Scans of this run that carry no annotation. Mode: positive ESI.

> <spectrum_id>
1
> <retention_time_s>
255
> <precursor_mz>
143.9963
Peak m/z;Abund
84.9583;504
98.0553;248
100.0257;425
103.9565;407
115.0385;89
121.9649;381
122.0242;478
125.9510;248
125.9860;1000

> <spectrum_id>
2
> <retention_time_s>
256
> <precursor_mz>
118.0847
Peak m/z;Abund
101.0283;188
113.9855;176
118.0860;1000

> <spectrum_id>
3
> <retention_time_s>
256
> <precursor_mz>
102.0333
Peak m/z;Abund
79.0172;550
83.0643;527
85.0289;644
88.0219;1000
96.9776;457
99.9065;233
100.0337;550

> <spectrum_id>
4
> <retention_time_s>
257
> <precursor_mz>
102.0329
Peak m/z;Abund
88.0205;1000
88.0675;181
97.0255;709
100.0290;497

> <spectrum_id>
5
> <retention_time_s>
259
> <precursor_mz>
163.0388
Peak m/z;Abund
84.9584;130
88.0749;199
102.9698;183
106.0630;153
107.0459;100
108.0871;179
120.0493;150
127.0982;196
159.0870;120
160.0689;183
163.0370;1000

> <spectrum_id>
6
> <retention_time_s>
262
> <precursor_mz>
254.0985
Peak m/z;Abund
80.9508;322
87.0425;411
125.1335;375
133.0814;381
142.9447;250
165.1156;262
167.1398;387
172.0945;536
175.0889;298
186.1105;298
188.0955;393
193.9920;220
194.0741;256
195.1427;298
212.0970;238
213.0070;327
214.1197;381
219.2178;244
224.1184;387
235.9517;363
239.1551;298
254.0987;1000

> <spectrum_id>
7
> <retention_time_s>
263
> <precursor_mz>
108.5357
Peak m/z;Abund
87.0054;1000
88.0208;294
96.0109;971
96.8679;206
98.9787;412
100.0258;926
100.0973;294

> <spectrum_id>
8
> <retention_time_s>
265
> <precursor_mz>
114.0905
Peak m/z;Abund
102.0318;145
114.0900;1000

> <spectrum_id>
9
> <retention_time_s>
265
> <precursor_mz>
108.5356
Peak m/z;Abund
89.5022;123
97.5117;245
98.5105;1000

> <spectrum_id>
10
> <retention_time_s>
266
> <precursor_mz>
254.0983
Peak m/z;Abund
98.9946;284
172.0967;1000
173.0981;319
176.0345;433
194.0751;298
195.1400;333
209.1255;390
213.9249;149
214.1104;652
228.2232;390
230.0106;390
237.1441;362
254.0997;958

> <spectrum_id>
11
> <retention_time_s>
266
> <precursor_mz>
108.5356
Peak m/z;Abund
96.0090;753
97.0324;1000
97.9903;663
98.0081;191

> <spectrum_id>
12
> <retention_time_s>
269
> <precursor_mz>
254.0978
Peak m/z;Abund
87.0424;655
109.1001;259
110.1032;322
164.0724;161
172.0976;649
173.1006;328
182.8621;103
186.1104;241
214.0323;339
219.1332;253
231.9713;103
235.0882;103
249.0327;172
254.0974;1000

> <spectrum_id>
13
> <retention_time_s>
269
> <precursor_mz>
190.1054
Peak m/z;Abund
87.0517;200
98.0592;216
105.9565;336
119.0537;192
130.0847;760
131.0913;256
142.9898;280
143.1087;352
143.9896;440
149.9399;440
167.9580;432
168.0663;112
168.0843;392
170.9599;320
172.9721;528
190.1061;1000

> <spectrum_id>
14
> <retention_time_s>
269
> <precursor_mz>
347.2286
Peak m/z;Abund
114.9383;452
123.0849;365
124.1148;443
165.0211;209
174.1116;426
198.0694;270
210.9144;296
222.8730;565
253.0550;461
253.1309;400
261.0162;557
265.1143;339
276.8487;557
286.1508;487
287.1948;1000
288.1972;435
289.1921;322
295.1897;400
302.0222;261
328.2694;322
337.1568;261
344.7699;435

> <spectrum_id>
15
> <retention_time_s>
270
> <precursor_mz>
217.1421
Peak m/z;Abund
81.0689;286
125.0980;354
151.9500;435
153.0917;429
157.0799;136
165.1029;306
171.1316;347
174.1117;558
175.9792;354
201.0773;279
217.1386;1000

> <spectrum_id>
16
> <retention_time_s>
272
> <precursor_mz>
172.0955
Peak m/z;Abund
87.0425;521
90.8880;831
112.9585;929
114.0938;704
126.0269;859
130.9648;1000
132.9714;887
136.1676;84
140.9481;789
148.9776;648
149.9351;437
153.0966;535
154.0525;747
158.0781;493
172.0952;690

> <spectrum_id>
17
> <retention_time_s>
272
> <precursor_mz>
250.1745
Peak m/z;Abund
97.9864;534
117.0881;1000
131.0095;521
133.9682;754
156.1445;864
160.9202;548
163.1953;480
193.1402;452
213.0942;918
213.9366;740
227.0535;699
229.0228;603
245.0678;644

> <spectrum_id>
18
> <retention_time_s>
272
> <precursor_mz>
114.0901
Peak m/z;Abund
110.9749;119
114.0897;1000

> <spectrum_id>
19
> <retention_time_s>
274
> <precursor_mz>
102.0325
Peak m/z;Abund
79.0165;131
88.0217;1000
97.0265;133
100.0337;182

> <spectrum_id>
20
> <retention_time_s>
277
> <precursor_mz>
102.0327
Peak m/z;Abund
79.0182;628
84.9666;256
88.0229;975
97.0284;1000

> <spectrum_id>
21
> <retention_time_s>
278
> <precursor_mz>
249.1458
Peak m/z;Abund
133.0860;627
172.1004;774
175.1178;800
179.1047;707
187.1479;667
191.9319;520
206.1320;293
213.0215;840
220.0803;1000
231.1425;600

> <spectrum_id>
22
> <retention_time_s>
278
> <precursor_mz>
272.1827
Peak m/z;Abund
141.0944;478
155.0014;478
166.0570;195
191.1368;363
195.1398;1000
196.1354;389
198.2038;292
202.1980;239
209.1139;354
211.2004;593
227.2152;381
231.9835;540
235.9669;416
241.2023;115
247.9986;230
255.1613;593

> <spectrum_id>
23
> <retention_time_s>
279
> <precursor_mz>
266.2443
Peak m/z;Abund
97.9904;446
110.0762;119
130.0693;266
136.1213;220
149.1330;260
156.0874;345
165.0060;288
186.0971;209
190.0583;294
204.9950;311
221.2085;316
227.2334;186
231.0279;226
242.9284;85
244.2594;90
246.2238;322
248.2306;277
249.1993;249
264.2350;220
266.2448;1000

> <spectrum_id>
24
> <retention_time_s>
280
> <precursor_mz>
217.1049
Peak m/z;Abund
80.9491;504
144.0641;413
158.0833;321
158.1283;422
169.8003;560
194.9764;303
217.1046;1000

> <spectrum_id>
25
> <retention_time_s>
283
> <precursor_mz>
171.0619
Peak m/z;Abund
109.9615;726
116.0022;387
135.9612;516
143.0660;1000
148.9703;984
153.0524;936
153.0893;274
154.9915;710
162.0317;403

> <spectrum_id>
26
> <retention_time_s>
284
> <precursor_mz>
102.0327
Peak m/z;Abund
88.0208;718
91.0284;1000
97.0285;590

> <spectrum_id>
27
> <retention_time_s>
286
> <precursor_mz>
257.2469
Peak m/z;Abund
131.1599;709
181.1487;564
201.1903;982
211.1429;600
216.0500;945
221.1436;945
221.1850;1000
239.1600;855
241.0236;691
248.0459;273

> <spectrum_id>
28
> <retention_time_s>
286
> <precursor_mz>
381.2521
Peak m/z;Abund
140.1422;414
166.0547;543
183.0399;814
186.7839;86
187.0231;628
219.0408;728
261.1291;914
263.2020;557
283.1227;600
305.1853;571
314.2110;214
319.1887;514
320.2301;1000
323.1967;785
338.3301;929
340.9276;500
353.9594;243
358.0516;557
364.3042;728
377.1648;728
377.2497;471

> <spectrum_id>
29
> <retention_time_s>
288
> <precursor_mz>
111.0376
Peak m/z;Abund
79.0170;690
87.0054;667
88.0226;595
91.0378;1000
97.0274;726
99.0134;917

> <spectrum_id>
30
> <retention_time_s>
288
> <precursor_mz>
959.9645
Peak m/z;Abund
214.0790;266
335.9170;256
338.1579;372
369.0621;231
419.6991;216
522.9741;226
610.7250;317
652.0702;307
652.1210;256
671.2095;216
681.1708;231
690.5995;211
690.8242;211
710.2126;342
758.0312;322
763.9045;221
821.1184;251
825.8762;256
852.5682;292
863.8429;276
877.0040;216
959.9693;1000

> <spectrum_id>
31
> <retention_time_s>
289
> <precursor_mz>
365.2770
Peak m/z;Abund
109.0440;540
125.0891;552
126.1005;586
167.1013;586
176.0161;586
195.0455;747
220.9305;506
245.2015;598
247.1322;609
248.0393;759
251.1108;448
260.9842;552
279.9535;483
280.1698;770
307.2719;448
315.0428;816
346.2888;540
349.2064;609
349.2918;506
355.2054;747
362.9883;575
365.2728;1000

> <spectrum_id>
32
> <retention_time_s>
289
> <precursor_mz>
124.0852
Peak m/z;Abund
76.9415;418
88.0217;582
90.9259;549
91.0263;1000
91.0416;779
100.0357;656
117.8983;517
124.0868;828

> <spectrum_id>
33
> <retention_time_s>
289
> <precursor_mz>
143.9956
Peak m/z;Abund
84.9611;632
103.0464;1000
107.0932;427
120.9768;410
121.9649;752
125.1002;299
125.9867;333
127.0914;128

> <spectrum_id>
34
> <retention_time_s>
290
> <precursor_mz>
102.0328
Peak m/z;Abund
79.0200;641
88.0224;1000
91.0928;84
97.0262;458

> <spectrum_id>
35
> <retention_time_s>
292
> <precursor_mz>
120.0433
Peak m/z;Abund
84.9565;518
97.0300;1000
97.9922;755
106.0301;441
115.9699;469
118.1120;161

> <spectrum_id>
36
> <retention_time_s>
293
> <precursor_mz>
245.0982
Peak m/z;Abund
107.9651;555
139.1061;327
144.0066;582
162.9996;536
167.1706;200
183.0315;418
185.0183;1000
186.1077;982
200.0946;418
227.1162;309
237.0368;555
245.1018;409

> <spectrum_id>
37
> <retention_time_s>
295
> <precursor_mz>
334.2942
Peak m/z;Abund
97.0657;269
167.9917;221
177.0859;226
187.1371;312
198.9266;245
205.1002;284
209.1226;274
211.0878;221
218.8582;236
247.1979;255
255.0514;250
261.1867;240
265.8206;289
281.2723;284
289.2430;216
297.2736;245
298.2800;236
310.0313;221
316.2747;279
316.3003;336
317.2875;226
334.2908;1000

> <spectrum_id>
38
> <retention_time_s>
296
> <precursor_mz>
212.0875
Peak m/z;Abund
89.0571;536
130.0858;991
135.1188;571
136.9505;330
145.9864;536
149.0941;161
157.0251;527
176.0346;312
177.0859;438
177.1388;482
182.1855;393
194.0031;518
195.1158;420
203.1149;464
212.0835;1000

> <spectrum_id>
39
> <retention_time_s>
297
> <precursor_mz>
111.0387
Peak m/z;Abund
88.0245;857
91.0245;1000
97.0265;914
99.1232;171
101.9496;314

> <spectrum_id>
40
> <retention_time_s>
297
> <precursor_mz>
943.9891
Peak m/z;Abund
134.0417;507
140.0668;493
213.0883;367
277.1797;333
339.2592;360
384.1652;307
403.0358;360
439.2546;320
446.1897;367
477.7744;320
505.0190;367
506.2393;293
532.2711;287
654.4075;480
703.6691;300
718.1871;293
766.6323;340
822.9253;307
845.1257;300
909.0590;333
922.0407;340
943.9840;1000

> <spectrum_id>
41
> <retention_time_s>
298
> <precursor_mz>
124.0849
Peak m/z;Abund
79.0166;381
81.0135;356
91.0227;125
105.9341;375
109.0338;356
113.0346;262
124.0879;1000

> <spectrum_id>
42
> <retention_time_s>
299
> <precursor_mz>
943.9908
Peak m/z;Abund
175.0469;215
212.0595;219
232.1109;165
312.9224;173
369.1578;186
383.1880;224
385.1323;316
435.1232;207
617.1880;169
712.8963;198
727.7285;257
733.7850;240
737.5485;215
739.7151;181
798.4797;228
826.3281;203
838.4759;215
846.7972;232
861.4729;173
861.8463;215
873.0293;198
943.9891;1000

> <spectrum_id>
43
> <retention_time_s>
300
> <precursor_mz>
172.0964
Peak m/z;Abund
85.0986;1000
87.0444;808
89.9391;973
114.0895;534
130.9754;493
135.9659;397
148.9722;575
162.0266;753
172.0990;781

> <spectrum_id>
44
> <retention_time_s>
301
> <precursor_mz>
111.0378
Peak m/z;Abund
79.0289;778
87.0017;622
88.0226;378
90.9278;167
97.0285;667
99.0183;1000
101.9476;522
109.0171;589

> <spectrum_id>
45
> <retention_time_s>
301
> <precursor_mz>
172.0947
Peak m/z;Abund
112.9542;385
114.0928;436
130.9594;342
134.0325;410
141.9956;573
143.9709;359
148.9824;419
149.9497;624
155.0757;496
155.1043;453
172.0945;1000

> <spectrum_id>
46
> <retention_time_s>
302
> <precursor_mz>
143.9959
Peak m/z;Abund
84.9589;513
98.9728;637
100.0337;504
111.0377;602
121.9669;1000
136.0447;53
143.9996;602

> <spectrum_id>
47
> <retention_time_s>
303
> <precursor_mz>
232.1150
Peak m/z;Abund
87.0462;522
130.0874;417
146.0441;383
151.9844;365
158.9842;461
172.0978;1000
186.0618;409
186.0997;383
207.0894;469
213.9279;200
214.0413;530
216.0995;435

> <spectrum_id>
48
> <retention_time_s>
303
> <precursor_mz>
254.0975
Peak m/z;Abund
98.9847;227
107.0850;265
132.9668;321
133.1067;337
135.1119;332
152.9688;116
158.0856;343
172.0948;1000
193.9228;254
213.7999;215
213.9279;232
217.1792;227
237.1840;403
237.2147;249
239.1444;199
254.0966;746

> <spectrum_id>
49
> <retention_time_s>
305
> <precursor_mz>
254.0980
Peak m/z;Abund
87.0435;420
130.9799;314
131.0550;184
134.9570;184
136.9946;266
139.1085;242
163.0175;203
163.1139;314
168.9231;251
172.0936;1000
173.1007;652
185.9234;159
195.9239;184
209.1254;140
214.0034;174
214.1168;232
214.9233;155
219.1229;237
219.2141;227
227.1295;208
239.1443;251
244.0791;290

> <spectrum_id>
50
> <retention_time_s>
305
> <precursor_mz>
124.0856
Peak m/z;Abund
81.0689;311
88.0189;360
91.0245;373
96.9110;236
98.0317;441
100.0308;845
124.0872;1000

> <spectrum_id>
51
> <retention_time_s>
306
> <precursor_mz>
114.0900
Peak m/z;Abund
86.0715;112
114.0899;1000

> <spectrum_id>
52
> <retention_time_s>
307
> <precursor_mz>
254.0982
Peak m/z;Abund
115.0705;562
119.0841;414
139.0405;492
139.0733;445
140.0314;484
163.1114;477
170.0774;367
172.0974;1000
173.0999;750
179.0701;352
181.1208;430
183.0988;422
193.0075;430
193.9975;375
194.9178;344
201.0434;664
227.1223;391
237.1441;523
237.1716;312
239.1504;391
241.1251;430
254.1012;922

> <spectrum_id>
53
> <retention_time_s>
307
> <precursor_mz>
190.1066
Peak m/z;Abund
87.0499;194
125.0957;168
130.0836;312
144.0592;171
148.9751;90
149.9472;55
150.9299;171
172.9777;133
175.9527;40
185.9586;136
190.1073;1000

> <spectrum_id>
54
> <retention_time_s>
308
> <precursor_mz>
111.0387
Peak m/z;Abund
96.0070;425
97.0276;1000
98.0317;503
102.0319;496
106.0302;166
111.0377;194

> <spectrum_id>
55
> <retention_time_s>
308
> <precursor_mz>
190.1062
Peak m/z;Abund
87.0443;434
105.9627;473
125.9577;395
130.0828;372
149.9400;481
152.8974;395
157.0699;457
166.0827;124
173.9780;357
179.0676;450
187.9947;194
190.1046;1000

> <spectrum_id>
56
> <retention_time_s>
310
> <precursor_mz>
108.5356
Peak m/z;Abund
86.0051;1000
87.0017;842
96.0071;807
97.0285;895
97.9786;281
99.0283;333

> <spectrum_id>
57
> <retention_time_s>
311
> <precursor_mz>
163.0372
Peak m/z;Abund
127.0937;156
137.0552;187
139.9892;57
143.9951;194
145.0536;173
145.9504;148
146.1354;159
160.0714;208
163.0375;1000

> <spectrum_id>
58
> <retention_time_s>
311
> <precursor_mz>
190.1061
Peak m/z;Abund
87.0425;388
116.0022;279
129.9785;292
130.0876;796
130.1418;177
145.0967;190
148.9752;333
172.1005;204
179.0516;306
190.1047;1000

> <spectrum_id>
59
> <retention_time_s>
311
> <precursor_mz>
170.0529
Peak m/z;Abund
89.9354;808
108.9632;781
111.0775;671
148.9703;726
150.9861;164
151.1425;877
153.1114;753
159.0068;891
159.0494;1000
167.1605;425

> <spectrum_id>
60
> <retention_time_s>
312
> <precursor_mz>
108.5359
Peak m/z;Abund
86.9758;888
87.0036;1000
97.0295;686
98.0140;629
99.0184;191
100.0477;449
100.0616;337
104.1087;371
106.0323;607

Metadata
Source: Homo sapiens
MS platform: maXis
Time: week 0
Material: skin swab, Arm
Treatment: personal products before study
Method: C18 positive ESI, maXis Q-TOF
Clinical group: healthy
Dataset: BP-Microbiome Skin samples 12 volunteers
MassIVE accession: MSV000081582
